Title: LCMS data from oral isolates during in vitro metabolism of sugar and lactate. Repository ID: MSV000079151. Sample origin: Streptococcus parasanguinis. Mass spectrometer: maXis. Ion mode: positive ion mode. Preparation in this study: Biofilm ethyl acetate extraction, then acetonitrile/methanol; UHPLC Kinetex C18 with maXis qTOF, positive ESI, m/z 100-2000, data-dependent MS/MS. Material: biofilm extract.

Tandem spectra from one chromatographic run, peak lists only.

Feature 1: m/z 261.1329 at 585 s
130.935: I = 88, 200.969: I = 112, 203.138: I = 82, 209.029: I = 114, 223.961: I = 146, 232.891: I = 86, 235.929: I = 157, 254.138: I = 77, 259.278: I = 406, 261.130: I = 1000

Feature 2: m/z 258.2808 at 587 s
103.961: I = 610, 133.047: I = 610, 134.957: I = 792, 136.908: I = 805, 141.125: I = 896, 171.005: I = 818, 175.993: I = 649, 181.954: I = 766, 199.173: I = 558, 256.297: I = 1000

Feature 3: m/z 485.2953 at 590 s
121.080: I = 221, 184.076: I = 211, 218.097: I = 227, 236.063: I = 231, 302.932: I = 241, 421.173: I = 214, 434.017: I = 227, 463.945: I = 221, 482.036: I = 221, 485.288: I = 1000

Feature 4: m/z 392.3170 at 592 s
254.941: I = 99, 256.950: I = 109, 271.057: I = 95, 320.984: I = 127, 331.179: I = 120, 337.328: I = 123, 355.964: I = 222, 358.010: I = 184, 390.290: I = 405, 392.312: I = 1000

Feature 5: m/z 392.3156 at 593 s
239.073: I = 121, 266.090: I = 93, 310.980: I = 97, 312.765: I = 102, 333.047: I = 91, 340.934: I = 99, 349.015: I = 93, 381.286: I = 96, 390.298: I = 235, 392.313: I = 1000

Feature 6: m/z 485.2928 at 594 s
174.075: I = 88, 240.117: I = 74, 243.146: I = 78, 353.285: I = 76, 389.938: I = 67, 439.908: I = 68, 463.265: I = 70, 482.279: I = 82, 482.784: I = 70, 485.289: I = 1000

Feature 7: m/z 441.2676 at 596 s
146.083: I = 123, 172.117: I = 135, 233.064: I = 121, 243.114: I = 117, 265.140: I = 127, 284.953: I = 137, 382.095: I = 123, 424.907: I = 127, 438.781: I = 119, 441.262: I = 1000

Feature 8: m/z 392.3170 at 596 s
169.989: I = 800, 176.971: I = 887, 202.025: I = 925, 258.170: I = 937, 306.995: I = 900, 325.008: I = 837, 344.892: I = 813, 349.186: I = 787, 371.759: I = 800, 375.996: I = 1000

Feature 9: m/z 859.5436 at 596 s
239.156: I = 105, 244.995: I = 99, 262.105: I = 155, 506.685: I = 101, 529.226: I = 90, 736.863: I = 128, 815.481: I = 97, 822.475: I = 94, 846.361: I = 96, 859.537: I = 1000

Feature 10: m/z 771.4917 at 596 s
343.084: I = 128, 375.256: I = 93, 384.936: I = 91, 386.942: I = 91, 399.901: I = 99, 469.224: I = 95, 478.225: I = 93, 639.861: I = 97, 768.557: I = 111, 771.481: I = 1000

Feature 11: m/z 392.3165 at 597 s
191.937: I = 107, 219.938: I = 85, 228.923: I = 92, 275.898: I = 107, 290.130: I = 91, 326.995: I = 117, 338.103: I = 92, 349.003: I = 95, 360.008: I = 96, 392.311: I = 1000

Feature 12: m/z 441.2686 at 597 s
159.125: I = 114, 259.284: I = 122, 268.919: I = 129, 282.951: I = 118, 292.919: I = 129, 325.212: I = 116, 361.006: I = 122, 429.328: I = 127, 430.240: I = 137, 441.264: I = 1000

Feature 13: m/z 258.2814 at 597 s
129.092: I = 85, 132.087: I = 123, 167.055: I = 97, 168.095: I = 105, 197.919: I = 83, 198.076: I = 113, 205.097: I = 87, 228.159: I = 105, 234.918: I = 87, 258.279: I = 1000

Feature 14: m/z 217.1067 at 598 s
100.992: I = 56, 128.984: I = 60, 155.138: I = 91, 170.067: I = 102, 170.116: I = 78, 174.994: I = 74, 176.993: I = 67, 189.110: I = 54, 215.092: I = 51, 217.104: I = 1000

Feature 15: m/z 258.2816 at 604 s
153.026: I = 376, 165.164: I = 406, 177.910: I = 386, 203.042: I = 455, 204.935: I = 376, 217.254: I = 594, 235.123: I = 663, 240.148: I = 1000, 240.274: I = 604, 256.274: I = 604

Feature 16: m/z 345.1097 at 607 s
136.911: I = 43, 156.138: I = 98, 157.140: I = 71, 175.983: I = 52, 176.038: I = 43, 186.090: I = 58, 249.134: I = 48, 268.977: I = 48, 301.991: I = 43, 345.105: I = 1000

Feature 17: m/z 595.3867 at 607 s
155.099: I = 20, 218.086: I = 25, 243.121: I = 20, 331.171: I = 22, 456.860: I = 22, 509.267: I = 33, 563.946: I = 23, 575.236: I = 19, 592.668: I = 26, 595.380: I = 1000

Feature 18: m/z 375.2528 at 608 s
137.970: I = 158, 193.994: I = 128, 241.114: I = 162, 293.935: I = 122, 311.102: I = 124, 334.239: I = 130, 345.025: I = 146, 353.415: I = 124, 359.216: I = 112, 375.250: I = 1000

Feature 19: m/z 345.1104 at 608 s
121.063: I = 22, 125.001: I = 21, 141.961: I = 22, 156.137: I = 163, 241.098: I = 25, 279.949: I = 23, 303.369: I = 23, 317.134: I = 23, 318.684: I = 23, 345.106: I = 1000

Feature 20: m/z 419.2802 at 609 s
133.979: I = 61, 143.087: I = 46, 169.108: I = 47, 224.975: I = 50, 245.893: I = 47, 314.199: I = 51, 327.236: I = 46, 378.776: I = 59, 417.242: I = 49, 419.276: I = 1000

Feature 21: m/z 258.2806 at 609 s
119.087: I = 117, 149.047: I = 106, 160.095: I = 110, 187.960: I = 121, 198.220: I = 212, 214.902: I = 132, 215.089: I = 135, 235.159: I = 108, 247.121: I = 108, 258.278: I = 1000

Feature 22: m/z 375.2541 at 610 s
112.988: I = 760, 228.902: I = 704, 258.877: I = 901, 261.970: I = 732, 273.066: I = 803, 292.943: I = 901, 315.179: I = 704, 339.000: I = 845, 373.222: I = 1000, 373.233: I = 803

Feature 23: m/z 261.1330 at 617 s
112.990: I = 62, 136.939: I = 120, 139.962: I = 115, 203.141: I = 83, 222.178: I = 57, 239.039: I = 103, 241.807: I = 79, 256.258: I = 62, 259.281: I = 88, 261.130: I = 1000

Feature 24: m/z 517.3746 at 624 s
369.220: I = 105, 384.198: I = 120, 409.823: I = 124, 414.822: I = 118, 451.990: I = 114, 455.709: I = 124, 496.084: I = 118, 514.315: I = 168, 514.812: I = 142, 517.368: I = 1000

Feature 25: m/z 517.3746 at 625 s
156.961: I = 135, 173.080: I = 126, 215.910: I = 142, 273.102: I = 123, 293.172: I = 128, 320.916: I = 126, 357.062: I = 128, 400.136: I = 121, 474.182: I = 130, 517.370: I = 1000

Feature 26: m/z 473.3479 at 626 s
173.081: I = 150, 182.909: I = 126, 221.082: I = 129, 241.018: I = 141, 273.024: I = 150, 397.013: I = 133, 450.701: I = 122, 470.289: I = 180, 471.080: I = 131, 473.346: I = 1000

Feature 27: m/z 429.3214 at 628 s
186.134: I = 116, 226.949: I = 112, 279.167: I = 159, 292.909: I = 104, 311.294: I = 124, 341.979: I = 102, 421.787: I = 108, 426.821: I = 114, 427.331: I = 110, 429.318: I = 1000

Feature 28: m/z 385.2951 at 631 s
135.008: I = 82, 187.903: I = 70, 310.976: I = 72, 315.234: I = 88, 318.060: I = 72, 338.898: I = 91, 354.127: I = 120, 373.131: I = 68, 383.260: I = 110, 385.291: I = 1000

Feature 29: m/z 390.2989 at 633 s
111.078: I = 79, 180.957: I = 181, 256.842: I = 99, 272.974: I = 92, 328.165: I = 87, 349.175: I = 79, 354.295: I = 97, 355.945: I = 84, 380.272: I = 114, 390.298: I = 1000

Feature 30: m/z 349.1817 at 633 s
124.123: I = 96, 125.003: I = 83, 185.082: I = 101, 215.112: I = 84, 247.065: I = 84, 288.157: I = 97, 294.731: I = 101, 310.201: I = 94, 347.247: I = 84, 349.177: I = 1000

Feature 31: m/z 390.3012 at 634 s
102.927: I = 155, 149.022: I = 227, 297.979: I = 141, 301.911: I = 134, 311.159: I = 146, 332.869: I = 134, 349.000: I = 157, 367.017: I = 162, 388.270: I = 199, 390.296: I = 1000

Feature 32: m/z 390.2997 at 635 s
135.003: I = 59, 203.184: I = 62, 226.225: I = 60, 329.866: I = 60, 331.744: I = 61, 339.008: I = 66, 342.023: I = 76, 370.759: I = 59, 373.992: I = 63, 390.296: I = 1000

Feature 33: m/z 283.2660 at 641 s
145.099: I = 261, 212.114: I = 212, 223.149: I = 266, 229.092: I = 243, 243.226: I = 226, 244.267: I = 208, 268.305: I = 221, 270.124: I = 279, 273.185: I = 319, 283.264: I = 1000

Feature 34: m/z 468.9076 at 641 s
282.277: I = 139, 319.265: I = 361, 319.763: I = 70, 326.235: I = 138, 328.267: I = 83, 328.769: I = 83, 338.236: I = 228, 344.246: I = 92, 356.248: I = 187, 468.905: I = 1000

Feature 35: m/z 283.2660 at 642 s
165.071: I = 56, 172.081: I = 53, 184.208: I = 84, 232.946: I = 59, 239.251: I = 69, 268.263: I = 72, 268.309: I = 59, 283.265: I = 1000

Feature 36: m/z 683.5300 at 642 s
338.237: I = 1000, 339.236: I = 140, 356.247: I = 503, 357.252: I = 131, 384.243: I = 343, 385.247: I = 112, 386.239: I = 159, 637.512: I = 366, 638.519: I = 135, 683.523: I = 603

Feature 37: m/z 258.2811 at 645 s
136.120: I = 174, 139.957: I = 159, 147.030: I = 153, 166.124: I = 236, 168.913: I = 130, 186.919: I = 162, 197.141: I = 224, 218.950: I = 147, 253.069: I = 118, 258.279: I = 1000

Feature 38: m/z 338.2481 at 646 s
218.106: I = 131, 270.988: I = 122, 308.235: I = 141, 313.201: I = 176, 319.263: I = 1000, 319.767: I = 216, 321.319: I = 154, 328.267: I = 235, 328.764: I = 147, 330.252: I = 118

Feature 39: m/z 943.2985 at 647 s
262.915: I = 41, 322.271: I = 1000, 323.276: I = 261, 324.276: I = 42, 339.158: I = 52, 345.806: I = 40, 488.929: I = 42, 642.844: I = 53, 644.008: I = 180, 780.470: I = 47

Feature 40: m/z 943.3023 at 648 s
322.271: I = 1000, 323.275: I = 259, 324.277: I = 81, 325.280: I = 38, 453.909: I = 37, 462.805: I = 38, 629.812: I = 41, 644.004: I = 218, 645.011: I = 37, 749.972: I = 42

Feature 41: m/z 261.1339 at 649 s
115.035: I = 66, 194.926: I = 107, 201.016: I = 82, 221.037: I = 72, 222.176: I = 68, 223.051: I = 67, 233.748: I = 66, 235.086: I = 73, 245.120: I = 69, 261.132: I = 1000

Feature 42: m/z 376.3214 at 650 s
137.065: I = 54, 157.110: I = 48, 179.024: I = 47, 233.008: I = 74, 276.898: I = 48, 310.159: I = 59, 311.970: I = 59, 314.227: I = 61, 346.947: I = 47, 376.320: I = 1000

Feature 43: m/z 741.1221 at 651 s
116.053: I = 466, 172.116: I = 1000, 173.117: I = 152, 323.288: I = 146, 401.024: I = 424, 402.029: I = 173, 403.019: I = 294, 405.017: I = 231, 739.117: I = 946, 741.116: I = 493

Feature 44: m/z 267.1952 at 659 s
119.083: I = 333, 145.100: I = 420, 199.147: I = 463, 203.141: I = 545, 204.132: I = 463, 213.034: I = 411, 225.035: I = 407, 241.066: I = 1000, 242.064: I = 325, 267.193: I = 541

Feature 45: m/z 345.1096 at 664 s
156.138: I = 370, 157.145: I = 62, 177.083: I = 73, 184.072: I = 65, 202.997: I = 102, 249.099: I = 93, 264.265: I = 68, 333.148: I = 66, 343.224: I = 82, 345.105: I = 1000

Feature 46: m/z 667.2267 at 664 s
100.078: I = 39, 156.140: I = 64, 158.962: I = 35, 345.107: I = 1000, 346.112: I = 145, 347.098: I = 173, 348.104: I = 40, 443.974: I = 32, 622.040: I = 33, 649.781: I = 39

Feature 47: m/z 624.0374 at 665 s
329.954: I = 35, 413.974: I = 92, 455.984: I = 34, 475.992: I = 54, 477.987: I = 63, 540.005: I = 168, 541.007: I = 35, 558.022: I = 61, 622.029: I = 1000, 624.036: I = 36

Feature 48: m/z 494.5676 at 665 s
173.078: I = 1000, 232.123: I = 115, 305.933: I = 131, 308.157: I = 126, 320.877: I = 131, 323.227: I = 115, 452.155: I = 131, 455.318: I = 115, 492.200: I = 115, 494.563: I = 449

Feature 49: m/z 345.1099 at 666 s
100.074: I = 30, 156.137: I = 234, 167.989: I = 27, 251.262: I = 29, 277.812: I = 26, 293.100: I = 29, 305.237: I = 25, 323.195: I = 25, 343.329: I = 27, 345.106: I = 1000

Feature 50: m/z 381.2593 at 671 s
233.137: I = 716, 249.156: I = 728, 262.715: I = 913, 283.088: I = 778, 293.942: I = 642, 342.211: I = 666, 343.213: I = 666, 351.111: I = 1000, 361.195: I = 716, 364.189: I = 802

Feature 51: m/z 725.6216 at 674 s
104.113: I = 141, 158.964: I = 143, 374.301: I = 1000, 375.298: I = 167, 405.812: I = 124, 414.672: I = 141, 434.876: I = 129, 590.205: I = 183, 612.985: I = 127, 664.428: I = 162

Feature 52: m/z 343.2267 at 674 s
86.098: I = 75, 116.068: I = 102, 184.072: I = 124, 242.281: I = 102, 285.219: I = 93, 287.310: I = 78, 291.121: I = 87, 302.126: I = 75, 303.182: I = 90, 343.226: I = 1000

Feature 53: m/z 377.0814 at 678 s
117.052: I = 74, 156.138: I = 113, 159.122: I = 109, 184.071: I = 72, 193.927: I = 69, 220.978: I = 77, 336.283: I = 88, 374.307: I = 114, 375.309: I = 146, 377.079: I = 1000

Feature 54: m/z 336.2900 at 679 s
96.077: I = 96, 143.009: I = 91, 166.946: I = 102, 187.153: I = 112, 196.143: I = 96, 278.247: I = 184, 317.042: I = 91, 334.221: I = 96, 334.247: I = 98, 336.287: I = 1000

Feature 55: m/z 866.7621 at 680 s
289.954: I = 146, 336.286: I = 1000, 337.292: I = 386, 338.283: I = 130, 443.840: I = 132, 466.929: I = 143, 553.462: I = 891, 554.462: I = 857, 641.892: I = 123, 660.832: I = 132

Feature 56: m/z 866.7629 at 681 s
179.141: I = 163, 286.127: I = 141, 333.280: I = 127, 336.289: I = 1000, 337.291: I = 325, 553.456: I = 799, 553.929: I = 141, 554.460: I = 550, 555.454: I = 215, 605.547: I = 151

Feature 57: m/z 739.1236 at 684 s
116.052: I = 328, 172.116: I = 1000, 173.118: I = 99, 174.111: I = 77, 401.022: I = 474, 402.023: I = 126, 403.022: I = 261, 419.034: I = 95, 421.034: I = 63, 739.116: I = 623

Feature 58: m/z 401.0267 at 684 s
116.052: I = 149, 158.107: I = 142, 159.087: I = 166, 172.116: I = 1000, 184.073: I = 333, 328.187: I = 198, 361.086: I = 303, 378.269: I = 266, 388.278: I = 147, 399.212: I = 172

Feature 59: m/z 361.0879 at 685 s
116.053: I = 127, 116.081: I = 26, 117.056: I = 45, 172.116: I = 1000, 173.119: I = 203, 174.110: I = 89, 250.969: I = 30, 264.268: I = 42, 322.226: I = 25, 361.083: I = 104

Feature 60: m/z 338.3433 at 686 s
116.051: I = 238, 118.051: I = 29, 172.115: I = 1000, 173.117: I = 195, 174.109: I = 64, 184.070: I = 34, 223.205: I = 29, 266.927: I = 35, 277.262: I = 29, 314.111: I = 28
